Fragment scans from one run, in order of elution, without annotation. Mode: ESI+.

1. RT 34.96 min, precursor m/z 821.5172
strong (>30%): 184.072
medium (5-30%): 337.272 338.274 638.476 185.075 649.512
weak (<5%): 339.275 821.511 386.276 385.271 312.237 95.085 387.282 98.984 109.100 146.981 311.236

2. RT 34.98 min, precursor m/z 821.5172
strong (>30%): 803.477 337.207 762.610 338.274 387.313 339.228 649.492
medium (5-30%): 386.291 184.041 496.393 785.691 763.552 804.576 821.521 648.625 723.642 484.348 761.247 385.246 638.463 312.282 311.272 483.267 485.536 737.433 575.514 636.678 667.688

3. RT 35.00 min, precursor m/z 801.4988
strong (>30%): 184.072 337.271
medium (5-30%): 801.500 385.270 311.234 185.076 155.009 293.224
weak (<5%): 573.463 95.085 269.224 129.054 727.462 647.500 133.100 213.162 145.100 109.100 465.238

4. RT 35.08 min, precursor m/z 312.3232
strong (>30%): 294.148 295.252
medium (5-30%): 239.228 267.122 252.095 253.188 95.076 256.100 238.232 254.160 277.333 284.296 251.109 220.997 204.922 211.192 255.162 270.132 276.252 113.110 216.225 249.191 197.134 152.899 225.093 215.185 268.146 206.151

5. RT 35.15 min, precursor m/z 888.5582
strong (>30%): 361.233 509.277 385.258 510.234 485.303 486.290 870.605
medium (5-30%): 703.782 871.554 511.262 487.283 814.503 829.516 825.594 801.548 807.485 815.479 866.241 803.742 184.065 671.795 843.566 265.983 853.699 831.256 645.531 505.347 868.333

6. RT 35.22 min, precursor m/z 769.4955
strong (>30%): 184.072
medium (5-30%): 313.272 359.255 185.076 285.219 267.209
weak (<5%): 628.535 341.246 125.000 434.231 485.204 146.980 597.479 586.456 187.146 342.304 433.220 303.234

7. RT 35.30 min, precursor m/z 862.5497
strong (>30%): 509.311 461.284 677.709
medium (5-30%): 844.609 655.656 775.637 485.294 804.649 764.672 803.496 789.565 715.650 512.338 845.416 718.720 486.342 788.513 508.322 721.596 754.762 679.655 422.357 623.547 398.280 662.418 802.580 851.996 720.593

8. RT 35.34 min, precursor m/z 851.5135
strong (>30%): 387.279 385.274 833.656
medium (5-30%): 777.530 666.470 795.570 311.211 834.505 759.613 623.555 184.158 295.312 465.319 764.461 313.213 650.051 287.032 697.612 578.534 511.268 389.306
weak (<5%): 293.250 383.239 559.373 595.314 269.221 821.649 523.314

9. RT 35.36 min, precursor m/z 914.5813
strong (>30%): 387.274 385.296
medium (5-30%): 510.224 509.249 511.298 512.268 869.594 840.539 896.638
weak (<5%): 697.667 530.409 528.332 851.692

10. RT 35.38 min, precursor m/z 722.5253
strong (>30%): 496.335 468.293 183.968 478.262
medium (5-30%): 450.303 704.553
weak (<5%): 705.662

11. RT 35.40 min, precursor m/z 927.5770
strong (>30%): 867.612 883.137 897.637 543.370 541.280 909.574 573.169 622.557 910.755
medium (5-30%): 837.208 842.427 892.558 757.557 546.245 863.574 895.539 604.985 844.693 807.349 643.250 868.446 854.554 907.548 832.415 908.768 729.622 587.207 835.847

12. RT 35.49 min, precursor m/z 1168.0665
strong (>30%): 112.075 704.065
medium (5-30%): 576.077 604.072 676.071

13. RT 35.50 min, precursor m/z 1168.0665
strong (>30%): 704.048
medium (5-30%): 604.105 576.054 1150.955 676.066 1150.088
weak (<5%): 705.098

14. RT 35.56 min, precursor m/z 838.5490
strong (>30%): 653.531
medium (5-30%): 779.635 820.645 621.590 184.022 644.429 461.212 485.223
weak (<5%): 483.309 652.622 651.590 756.613 654.557 764.568 778.483 655.545

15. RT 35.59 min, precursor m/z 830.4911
strong (>30%): 645.530
medium (5-30%): 210.129 771.603 184.014 812.609 689.573 756.471 787.517 283.057 743.591
weak (<5%): 745.601 385.356 707.668 478.377 185.156 821.661 770.656 652.774 627.629 772.571 671.650 361.425 576.408

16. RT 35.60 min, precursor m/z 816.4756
strong (>30%): 196.104 183.984 194.977 631.597 337.267
medium (5-30%): 798.594 797.838 461.250 644.452 185.029 675.621 643.577 756.544 771.648 742.489
weak (<5%): 462.250 599.607 630.554 339.328 753.499 478.386 772.660 773.568 360.403 780.336 741.227 629.558 487.219

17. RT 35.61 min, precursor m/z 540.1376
strong (>30%): 523.329 522.637
medium (5-30%): 507.179 495.477 521.613 480.271 283.228 505.536 459.498 477.446 498.188 284.096 482.590 461.546
weak (<5%): 296.163 476.490 344.186 285.144 337.246 268.980 437.340 273.222 308.366 489.374 241.046 254.189 323.196 381.221

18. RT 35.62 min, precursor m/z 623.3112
strong (>30%): 623.312
medium (5-30%): 434.154 435.156 433.150
weak (<5%): 147.116 244.995 378.092 148.119 379.094 567.251 295.108 377.086 223.051 280.117 296.110 511.188 190.166 510.186 239.044 321.028 297.111

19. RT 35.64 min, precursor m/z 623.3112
strong (>30%): 567.234 511.179
medium (5-30%): 434.121 566.259 510.177 433.110 435.121 336.132 272.126 271.138 337.121 335.121 273.118
weak (<5%): 241.112 243.092 454.111 242.112 279.079 280.054 377.064 509.187 378.115 455.078 216.042 565.211 351.123 559.362

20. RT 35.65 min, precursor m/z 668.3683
strong (>30%): 623.312
medium (5-30%): 511.187 510.185 622.309 567.249
weak (<5%): 455.125 336.178 454.123 279.112 280.115 434.154 566.247 335.174 509.181 337.181 272.206 435.156 223.050

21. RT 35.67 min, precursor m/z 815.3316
strong (>30%): 194.971 184.035
medium (5-30%): 630.581 643.477 797.681 796.586 461.211 437.228 629.595 438.186 185.091 741.557
weak (<5%): 755.548 359.266 360.231 598.512 752.622 479.271 621.496 674.604

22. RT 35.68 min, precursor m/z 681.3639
strong (>30%): 622.380 496.399 621.338 184.061
medium (5-30%): 663.562 623.336 583.660 509.310 211.082 501.515 646.141 662.770 617.649 517.332 605.446 424.895 195.076 344.962 533.407 466.388 637.401
weak (<5%): 557.591 649.715 329.371 625.423 635.494 409.208 484.565

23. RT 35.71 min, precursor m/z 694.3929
strong (>30%): 184.003 621.290
medium (5-30%): 676.554 622.391
weak (<5%): 677.426 184.990 675.910 551.673 579.573 636.539 553.573 468.211 638.477

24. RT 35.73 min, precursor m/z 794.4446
strong (>30%): 184.072
medium (5-30%): 156.137 338.274 337.270 120.965
weak (<5%): 95.085 652.176 407.024 381.274 104.107 457.219 108.958 573.178 756.607 249.249 278.949 764.924 693.761 134.138

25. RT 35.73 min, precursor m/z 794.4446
strong (>30%): 776.394 458.184 457.277 174.007 653.572
medium (5-30%): 184.091 735.445 622.506 456.291 734.500 652.479 720.597 434.312 459.169
weak (<5%): 609.658 460.149 611.566 455.247 360.354 777.369 435.269 731.976 468.336 737.439 337.288 651.574 671.522 764.423

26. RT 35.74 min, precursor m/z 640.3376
strong (>30%): 623.286
medium (5-30%): 622.398 584.272 583.270
weak (<5%): 582.383 623.963 581.202 577.501 559.362 434.187 634.441 604.472 535.115

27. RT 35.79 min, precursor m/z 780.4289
strong (>30%): 762.368 721.501 184.021
medium (5-30%): 595.444 639.537 361.246 160.078 621.416
weak (<5%): 763.385 720.554 722.695 597.601 737.481 392.363 706.327 364.173 771.215 547.668 335.272

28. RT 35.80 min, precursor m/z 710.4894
strong (>30%): 692.394 693.559 667.228 682.543 623.446 621.381 622.450 650.319 679.558 210.235 538.422 683.388 574.771 378.365 556.414 385.297 557.130 318.259 612.703 213.185 336.142 184.068 647.510 398.122
medium (5-30%): 322.190 665.887 654.516 454.157

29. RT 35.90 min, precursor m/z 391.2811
strong (>30%): 279.125 148.962 113.083
medium (5-30%): 166.950 261.137
weak (<5%): 373.288 374.292 260.042 278.175

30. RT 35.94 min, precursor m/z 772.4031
strong (>30%): 184.024 754.524
medium (5-30%): 713.525 496.350 631.590 729.523 674.644 337.295 386.281 712.744 536.001 629.617 600.579
weak (<5%): 589.672 520.471 736.725 598.484 468.307 737.544 388.199 319.356 685.497 632.322 507.296 618.402 755.474 544.487 555.787

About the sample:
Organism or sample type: Mus musculus
Preparation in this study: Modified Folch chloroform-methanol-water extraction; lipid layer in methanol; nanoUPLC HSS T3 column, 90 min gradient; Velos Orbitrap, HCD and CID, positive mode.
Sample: material: lung; method: LC-MS/MS lipidomics, HSS T3 column, Velos Orbitrap, positive mode; strain: C57BL/6J
Title: Lipidomics reveals dramatic lipid compositional changes in the maturing postnatal lung
Tags: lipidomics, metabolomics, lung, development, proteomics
